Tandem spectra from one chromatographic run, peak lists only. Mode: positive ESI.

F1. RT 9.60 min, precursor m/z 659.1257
# m/z	Rel. Int.
639.4148	43
581.3474	36
505.3354	35
483.3087	34
465.2713	34
447.2935	51
407.2275	33
389.2533	64
233.1757	34
177.1152	34
175.1365	100
157.1268	43
133.0905	55
117.0958	80
115.0794	43
89.0640	52
87.0495	54
81.0358	39

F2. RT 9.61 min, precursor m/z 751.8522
# m/z	Rel. Int.
750.0069	52
722.1582	41
697.7924	56
697.4572	53
621.4268	38
563.3758	46
505.3280	43
447.2941	55
374.2291	38
233.1791	50
177.1190	44
175.1387	76
157.1256	63
133.0908	100
117.0959	76
115.0807	55
108.0902	51
99.0853	56

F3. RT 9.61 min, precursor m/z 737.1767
# m/z	Rel. Int.
734.8047	39
683.7869	39
683.4505	50
683.1141	54
682.7829	55
563.3769	50
467.3177	53
409.2660	43
389.2477	47
233.1778	50
177.1154	42
175.1389	74
157.1270	39
133.0909	57
117.0953	100
115.0808	50
99.0862	53
87.0479	54

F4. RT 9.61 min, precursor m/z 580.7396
# m/z	Rel. Int.
578.3840	46
577.4097	33
577.3737	41
563.3946	39
521.3297	37
505.3384	57
447.2995	88
424.2774	29
389.2567	100
375.2462	30
313.2011	34
175.1379	48
157.1243	42
117.0964	93
115.0798	34
108.0907	48
87.0497	49

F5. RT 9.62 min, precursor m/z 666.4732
# m/z	Rel. Int.
664.1036	33
663.7692	58
663.4356	100
644.7692	33
644.4341	42
644.0994	50
621.4180	28
563.3757	30
505.3286	58
476.2997	34
447.2906	54
389.2484	44
349.1866	37
175.1349	40
157.1272	27
133.0921	27
117.0949	55
99.0849	25

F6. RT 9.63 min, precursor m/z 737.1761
# m/z	Rel. Int.
735.5006	78
734.1370	44
683.4187	52
683.1100	72
682.7834	70
467.3144	52
447.2913	64
438.2916	60
410.2589	48
233.1774	47
177.1160	45
175.1380	83
157.1266	61
133.0906	75
117.0953	100
115.0811	44
99.0849	73
87.0494	64

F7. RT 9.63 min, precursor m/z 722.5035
# m/z	Rel. Int.
720.4515	35
720.1314	30
719.9661	31
719.7139	36
719.4623	61
673.7843	38
668.4307	40
668.1054	38
435.2614	29
425.2639	27
233.1793	28
177.1157	31
175.1388	50
157.1266	34
133.0911	53
117.0951	100
115.0793	38
87.0488	27

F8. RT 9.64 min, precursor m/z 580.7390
# m/z	Rel. Int.
578.3990	55
577.3982	53
545.3660	35
506.3396	33
505.3369	33
447.2963	100
424.2785	38
405.2535	34
389.2521	60
331.2110	35
175.1350	34
133.0913	36
117.0952	93
87.0462	33
80.9536	33

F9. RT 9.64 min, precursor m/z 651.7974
# m/z	Rel. Int.
650.1724	72
649.9224	60
649.4317	74
649.1929	32
649.0930	42
648.9418	74
648.7546	43
648.6875	100
648.4374	61
454.2889	25
447.2998	31
425.2642	22
389.2539	34
233.1769	23
175.1372	31
157.1253	24
117.0960	62
99.0846	23

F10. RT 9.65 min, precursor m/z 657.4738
# m/z	Rel. Int.
654.7624	27
654.4322	67
654.0995	100
653.7642	23
621.4191	20
595.3685	19
563.3767	22
541.3439	18
512.3310	19
505.3363	34
454.2862	21
447.2954	40
389.2537	38
351.2298	18
233.1787	25
175.1367	33
133.0891	24
117.0951	40

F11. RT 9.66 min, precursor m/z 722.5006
# m/z	Rel. Int.
720.9983	64
719.8019	66
719.4601	77
668.4411	96
668.1295	59
504.3360	55
490.3130	53
425.2665	52
395.2573	57
233.1801	64
177.1173	67
175.1377	100
157.1255	89
133.0890	88
117.0962	98
115.0812	76
99.0851	67
87.0482	66

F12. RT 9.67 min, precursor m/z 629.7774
# m/z	Rel. Int.
628.1601	100
627.9097	70
626.9290	12
621.4229	12
563.3768	16
551.3409	16
505.3391	15
447.2959	14
435.2590	21
389.2515	16
377.2161	10
233.1791	14
175.1374	19
157.1272	18
117.0952	26
108.0903	12
99.0867	16
87.0488	16

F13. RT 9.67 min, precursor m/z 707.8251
# m/z	Rel. Int.
705.7902	36
705.4515	56
705.1188	59
704.7935	50
695.4564	37
653.4202	51
483.3077	33
477.3057	30
447.2929	42
435.2632	33
233.1769	32
175.1384	67
157.1266	31
133.0901	87
117.0965	100
108.0920	41
99.0863	57
87.0487	38

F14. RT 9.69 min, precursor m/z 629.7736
# m/z	Rel. Int.
628.1584	100
627.9075	78
626.9257	34
626.6746	32
626.4237	22
621.4196	20
563.3794	22
551.3400	19
505.3411	33
447.2945	53
439.2840	20
410.2625	22
389.2557	40
371.2440	20
175.1372	38
117.0955	49
99.0860	19
87.0494	27

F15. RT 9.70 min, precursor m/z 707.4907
# m/z	Rel. Int.
705.4717	46
705.1193	45
704.7878	57
695.4578	37
654.1010	42
653.4302	53
447.2907	52
432.2752	38
388.2464	38
233.1782	39
177.1177	52
175.1363	45
157.1267	55
133.0913	71
117.0959	100
115.0800	48
99.0867	40
87.0488	43

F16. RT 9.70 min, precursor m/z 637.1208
# m/z	Rel. Int.
635.4221	79
634.4164	70
634.0793	57
563.3814	64
505.3371	86
490.3147	60
461.2919	75
447.2965	100
438.2868	59
435.2589	63
432.2678	89
389.2551	94
377.2173	65
345.2060	53
233.1757	55
175.1368	87
133.0908	69
117.0966	89

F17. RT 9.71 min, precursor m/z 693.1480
# m/z	Rel. Int.
691.4802	54
690.9694	35
690.4492	50
639.0895	37
593.3879	39
507.3116	34
446.2899	52
410.2563	39
389.2509	37
377.2153	35
233.1792	35
175.1369	47
157.1241	51
133.0887	39
117.0954	100
115.0806	50
99.0852	44
89.0655	35

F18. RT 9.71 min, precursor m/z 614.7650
# m/z	Rel. Int.
611.9154	37
563.3760	45
505.3365	35
447.2929	70
391.2310	43
389.2539	68
333.1892	38
313.2005	35
233.1800	58
175.1382	51
157.1261	59
137.1089	34
133.0896	35
117.0962	100
115.0799	44
108.0916	63
99.0866	38
87.0494	54

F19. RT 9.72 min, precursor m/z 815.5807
# m/z	Rel. Int.
813.5672	47
813.2272	44
812.8899	38
795.5445	29
764.5254	36
737.4982	41
679.4636	48
621.4177	63
563.3762	52
505.3358	46
447.2936	69
389.2553	41
233.1801	36
186.1272	33
175.1376	85
157.1281	47
117.0949	100
115.0803	31

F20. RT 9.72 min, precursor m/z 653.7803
# m/z	Rel. Int.
651.4217	30
650.4249	30
630.0931	62
629.7581	62
629.4208	100
563.3738	40
505.3400	72
504.3286	28
447.2925	58
409.2659	30
389.2552	55
380.2534	30
367.2263	25
313.2019	28
233.1798	32
175.1361	47
117.0961	91
87.0497	26

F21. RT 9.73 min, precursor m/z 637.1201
# m/z	Rel. Int.
635.4155	72
634.9029	44
634.4124	71
615.4122	47
615.0837	60
614.7464	81
505.3347	54
447.2945	98
432.2684	49
389.2535	75
371.2419	51
351.2222	45
331.2146	42
175.1365	100
157.1266	49
133.0891	42
117.0954	66
99.0847	55

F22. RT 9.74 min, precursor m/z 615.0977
# m/z	Rel. Int.
563.3785	55
507.3163	58
505.3363	66
475.3051	42
449.2703	45
447.2934	76
417.2683	46
391.2402	38
389.2526	100
331.2148	42
186.1290	38
175.1366	78
133.0902	47
117.0965	100
115.0795	48
108.0905	39
99.0853	43
87.0506	48

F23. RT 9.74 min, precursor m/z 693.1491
# m/z	Rel. Int.
691.4780	87
690.7771	32
690.4690	42
639.0861	38
567.3414	32
563.3719	44
505.3357	43
447.2849	37
393.2104	32
389.2445	35
197.1177	28
175.1373	71
157.1293	41
133.0886	46
117.0959	100
115.0789	47
99.0850	47
87.0491	39

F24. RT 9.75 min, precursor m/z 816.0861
# m/z	Rel. Int.
814.5547	100
813.5626	26
813.2251	35
812.8880	28
764.5281	27
764.1929	26
737.5043	29
679.4612	32
621.4201	42
563.3816	38
505.3370	41
447.2949	41
389.2526	36
244.1682	19
186.1276	27
175.1372	34
117.0955	47
99.0857	24

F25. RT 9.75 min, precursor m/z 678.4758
# m/z	Rel. Int.
676.4561	26
676.1917	75
675.9424	73
675.7723	23
675.6887	100
675.4390	93
674.9690	17
447.2963	19
446.2860	16
361.2241	17
233.1784	19
175.1375	32
157.1261	20
133.0920	27
117.0964	38
108.0908	24
99.0848	22
87.0506	19

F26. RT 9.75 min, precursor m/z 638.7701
# m/z	Rel. Int.
637.1890	40
636.9351	35
635.4169	38
621.4228	34
615.4115	43
615.0777	100
614.7492	91
563.3801	30
505.3293	27
447.2933	56
409.2708	41
389.2515	44
377.2165	27
175.1380	37
133.0894	27
117.0955	40
115.0799	27
99.0871	30

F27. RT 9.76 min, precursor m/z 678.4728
# m/z	Rel. Int.
676.4487	46
676.1940	68
675.9377	85
675.6895	100
675.4375	81
674.9570	27
621.4202	32
447.2947	32
389.2542	25
233.1790	34
175.1375	59
157.1255	38
133.0905	45
117.0957	64
115.0797	37
108.0922	43
99.0864	45
87.0482	39

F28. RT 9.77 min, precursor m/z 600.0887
# m/z	Rel. Int.
563.3846	46
505.3288	58
463.2889	31
447.2993	100
405.2498	51
389.2544	69
371.2447	34
347.2076	32
331.2119	39
186.1297	33
166.1333	33
157.1277	34
137.1126	51
117.0938	76
115.0814	57
108.0903	43
99.0855	54
87.0482	46

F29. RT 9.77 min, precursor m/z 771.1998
# m/z	Rel. Int.
769.5142	49
717.1411	47
716.8046	47
496.3298	51
489.8221	45
489.3233	53
467.3144	81
460.3076	51
438.2910	71
433.2744	45
431.2840	71
373.2370	60
175.1361	100
157.1283	86
133.0894	45
117.0955	96
115.0795	72
99.0854	44

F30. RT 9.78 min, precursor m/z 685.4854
# m/z	Rel. Int.
683.7821	46
683.4445	100
683.1147	100
682.7769	81
663.7837	94
663.4453	48
629.7563	54
621.4175	41
563.3687	46
505.3230	66
476.3030	69
447.2912	80
418.2608	46
389.2404	58
175.1378	57
133.0915	51
117.0954	84
115.0809	59

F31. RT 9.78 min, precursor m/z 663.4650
# m/z	Rel. Int.
661.4561	38
661.0924	48
660.7602	36
507.3120	35
505.3340	37
463.2833	52
405.2489	33
391.2347	29
361.2204	30
233.1785	43
175.1363	46
157.1258	32
133.0908	29
117.0961	100
115.0819	42
108.0904	52
99.0852	52
87.0493	61

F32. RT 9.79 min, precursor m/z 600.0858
# m/z	Rel. Int.
596.9282	45
593.3851	46
563.3817	37
505.3349	100
503.3216	40
447.2914	67
405.2469	61
389.2531	95
331.2128	55
313.2062	60
233.1791	64
186.1259	33
175.1358	64
157.1268	93
117.0956	79
108.0899	52
99.0857	54
87.0495	76

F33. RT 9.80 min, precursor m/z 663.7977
# m/z	Rel. Int.
661.4370	37
661.1846	27
505.3413	33
463.2861	26
447.2902	46
419.2560	27
417.2697	36
405.2491	27
389.2527	39
186.1292	36
175.1361	83
157.1264	48
137.1123	33
133.0910	28
117.0960	100
115.0811	48
108.0906	63
87.0499	41

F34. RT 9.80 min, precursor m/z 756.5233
# m/z	Rel. Int.
755.0068	45
754.7645	86
754.5107	54
702.4599	45
554.3701	47
525.3569	56
496.8354	62
496.3344	88
467.3129	88
447.2961	53
438.7912	45
438.2916	100
409.2717	60
389.2556	42
175.1370	82
157.1276	50
117.0951	87
99.0856	41

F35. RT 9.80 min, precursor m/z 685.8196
# m/z	Rel. Int.
683.1093	55
682.7793	56
664.1089	74
663.7834	100
663.4436	99
563.3715	53
534.8461	35
534.3381	40
505.3237	51
476.3002	52
447.2874	88
418.2600	40
407.2297	36
389.2499	77
349.1870	53
177.1183	39
175.1374	48
117.0952	81

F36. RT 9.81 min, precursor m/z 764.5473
# m/z	Rel. Int.
761.4935	41
761.1620	37
742.4922	35
742.1647	38
741.8298	81
741.4966	48
737.5045	43
708.1426	52
707.8105	89
707.4736	100
563.3722	35
447.2908	42
438.2933	44
380.2468	31
175.1379	44
137.1116	33
117.0964	67
99.0835	31

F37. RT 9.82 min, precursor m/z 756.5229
# m/z	Rel. Int.
755.0083	53
754.7607	57
754.5022	61
525.8550	59
525.3558	72
505.3321	58
496.8377	64
496.3346	64
467.3136	80
447.2943	67
438.7905	52
438.2892	100
409.2705	90
380.2469	57
233.1780	65
175.1371	63
117.0960	97
115.0794	80

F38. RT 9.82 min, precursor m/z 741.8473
# m/z	Rel. Int.
739.4905	78
739.1382	41
738.8161	30
693.4650	46
693.1268	44
692.7901	39
687.7875	48
687.4581	42
435.2569	37
233.1772	37
177.1169	35
175.1372	41
157.1264	64
133.0901	43
117.0942	100
115.0800	82
99.0857	46
87.0489	30

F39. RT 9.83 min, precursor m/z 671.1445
# m/z	Rel. Int.
669.4691	65
668.1013	67
649.0999	51
648.7729	62
563.3745	54
512.3298	54
505.3372	56
483.3087	63
454.2840	93
447.2971	100
425.2609	59
389.2546	76
380.2491	55
363.2009	55
313.2028	64
175.1367	92
117.0953	87
99.0848	61

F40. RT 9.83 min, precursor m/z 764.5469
# m/z	Rel. Int.
742.1628	44
741.8318	100
741.4951	50
737.5002	28
708.1414	24
707.8054	32
621.4157	25
563.3728	22
554.3768	22
525.3508	26
505.3378	21
467.3131	45
447.2947	24
438.2915	21
389.2549	28
175.1376	31
157.1269	20
117.0959	51

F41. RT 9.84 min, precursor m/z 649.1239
# m/z	Rel. Int.
647.4370	45
621.4194	32
563.3822	26
505.3354	55
493.2982	46
447.2923	58
435.2552	38
389.2545	42
377.2180	35
233.1778	50
186.1276	27
175.1392	50
157.1278	62
117.0952	100
108.0911	56
99.0843	28
89.0652	29
87.0493	45

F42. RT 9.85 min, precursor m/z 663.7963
# m/z	Rel. Int.
660.6755	42
621.4172	55
563.3812	67
505.3336	80
479.2853	38
461.2917	40
447.2949	96
432.2677	48
409.2684	44
389.2531	68
233.1766	64
175.1372	50
157.1275	59
133.0902	49
117.0953	100
115.0797	50
99.0852	39
87.0497	42

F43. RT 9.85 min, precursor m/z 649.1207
# m/z	Rel. Int.
647.4436	46
621.4125	31
505.3393	38
493.3035	31
449.2776	33
447.2934	65
389.2560	53
377.2190	29
313.1997	28
233.1790	43
175.1378	71
157.1254	56
137.1106	44
133.0899	33
117.0958	100
115.0791	34
108.0907	32
99.0851	44

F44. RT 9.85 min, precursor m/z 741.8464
# m/z	Rel. Int.
739.8094	47
739.4948	66
739.2650	67
727.1650	57
726.8287	54
688.1197	62
687.7930	71
687.4610	60
563.3829	49
483.3109	49
233.1808	73
175.1361	100
157.1263	74
117.0967	79
115.0799	47
108.0919	49
99.0849	65
89.0643	65

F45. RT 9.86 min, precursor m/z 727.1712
# m/z	Rel. Int.
725.4719	56
724.4564	43
724.1324	44
723.4689	45
707.8115	37
678.4515	64
678.1200	37
673.4421	48
673.1132	75
672.7763	57
512.3314	42
177.1176	65
175.1363	86
157.1273	48
133.0907	86
117.0962	100
115.0801	49
87.0502	56

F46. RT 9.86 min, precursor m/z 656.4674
# m/z	Rel. Int.
654.4308	44
654.1768	35
653.9308	41
653.7656	37
653.6765	68
653.4244	100
505.3376	40
490.3160	34
461.2948	49
447.2951	57
432.2706	39
403.2547	33
389.2543	36
374.2301	36
351.2293	30
175.1364	51
151.0888	29
117.0955	82

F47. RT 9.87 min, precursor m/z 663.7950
# m/z	Rel. Int.
621.4198	75
563.3801	60
519.3337	50
505.3354	80
490.8158	44
490.3154	46
461.2932	63
447.2951	100
435.2597	53
432.2754	75
409.2689	44
403.2532	49
389.2537	87
380.2505	45
233.1775	41
133.0901	48
117.0951	99
99.0853	50

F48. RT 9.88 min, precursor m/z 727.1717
# m/z	Rel. Int.
725.4701	42
712.4729	52
685.4640	45
673.4434	79
673.1111	89
672.7789	56
449.2791	45
447.2896	50
432.2723	42
233.1797	54
177.1148	59
175.1376	47
157.1247	59
133.0902	100
117.0963	89
115.0795	55
108.0908	47
89.0650	51

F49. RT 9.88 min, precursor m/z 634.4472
# m/z	Rel. Int.
632.4205	15
632.1683	40
631.9138	62
631.6624	100
631.4142	81
621.4162	12
507.3174	14
505.3378	17
449.2748	12
447.2964	20
389.2525	12
233.1791	13
175.1392	28
157.1260	17
117.0956	29
115.0793	19
108.0908	10
99.0843	12

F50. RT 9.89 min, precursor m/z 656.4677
# m/z	Rel. Int.
654.4390	43
654.1779	49
653.9319	95
653.6808	92
653.4272	100
634.4254	66
634.0928	88
519.3405	47
505.3373	58
490.3123	49
461.2972	43
447.2940	73
438.2917	69
403.2514	51
313.2008	44
175.1369	63
157.1270	46
117.0958	98

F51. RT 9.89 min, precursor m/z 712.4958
# m/z	Rel. Int.
710.4649	48
710.1417	48
709.7870	69
709.4706	100
693.4651	51
663.4421	51
658.7662	46
658.4285	49
446.2867	51
432.2704	46
405.2510	60
388.2450	57
175.1362	83
157.1253	74
133.0912	64
117.0949	93
99.0846	62
87.0504	70

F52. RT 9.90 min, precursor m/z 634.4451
# m/z	Rel. Int.
632.4213	23
632.1628	30
631.9167	69
631.6658	100
631.4152	74
621.4250	22
563.3768	23
505.3359	27
447.2967	42
391.2340	21
389.2532	25
186.1277	18
175.1378	35
157.1263	24
117.0958	38
115.0811	25
108.0918	28
99.0866	19

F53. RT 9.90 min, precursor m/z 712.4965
# m/z	Rel. Int.
710.7356	42
710.4848	40
709.7899	39
709.4669	68
679.4670	35
658.7794	36
658.4328	57
658.1000	49
623.3895	41
565.3558	37
453.2929	42
447.2978	47
175.1366	72
157.1285	51
133.0911	45
117.0952	100
99.0860	70
89.0644	58

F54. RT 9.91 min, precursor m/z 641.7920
# m/z	Rel. Int.
639.4184	52
638.6611	41
563.3743	39
505.3364	51
497.3255	39
468.3034	44
447.2962	79
438.2868	70
410.2586	64
409.2711	56
391.2287	52
389.2548	89
381.2404	46
380.2462	39
331.2115	38
175.1360	49
133.0911	50
117.0954	100

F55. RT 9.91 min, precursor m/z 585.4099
# m/z	Rel. Int.
563.3877	81
448.2963	72
447.2990	89
433.2754	96
389.2542	100
313.2031	75
242.8449	68

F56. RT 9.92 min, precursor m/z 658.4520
# m/z	Rel. Int.
634.7646	45
634.4262	66
634.0962	100
621.4238	35
563.3782	43
519.3339	33
505.3394	41
490.8206	29
490.3122	45
461.2919	37
447.2927	56
409.2697	38
389.2572	72
374.2314	30
331.2121	35
233.1784	31
175.1385	46
117.0967	65

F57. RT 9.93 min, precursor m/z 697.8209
# m/z	Rel. Int.
696.2171	100
695.9677	98
695.7263	28
695.4575	52
695.1212	23
694.7844	24
477.3004	16
447.2925	18
417.2690	20
361.2202	18
177.1174	18
175.1366	31
157.1275	17
133.0902	28
117.0951	44
115.0803	30
99.0852	33
87.0483	15

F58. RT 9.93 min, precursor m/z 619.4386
# m/z	Rel. Int.
616.6550	12
558.0195	35
540.0075	100
505.3359	14
477.9904	40
475.9945	22
463.2927	14
455.9905	16
447.2945	22
393.9690	14
389.2532	22
175.1369	30
157.1267	20
137.1106	11
117.0949	30
115.0804	16
108.0909	24
87.0496	14

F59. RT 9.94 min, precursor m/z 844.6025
# m/z	Rel. Int.
842.9117	74
842.5821	94
842.2481	100
841.9163	47
841.5837	44
807.9931	21
791.1970	25
790.8642	70
790.5278	64
790.1918	60
679.4632	26
621.4186	26
563.3782	27
505.3358	28
447.2939	25
389.2520	23
175.1380	28
117.0954	26

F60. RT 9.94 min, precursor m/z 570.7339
# m/z	Rel. Int.
563.3815	38
554.3740	42
505.3308	45
447.2900	100
445.2781	41
389.2468	83
311.3173	42
310.3228	45
284.2927	39
283.2824	39
117.0944	46
115.0806	40

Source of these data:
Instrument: impact
Run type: pooled QC
Method: LC-MS C18 positive ESI, maXis Impact
Repository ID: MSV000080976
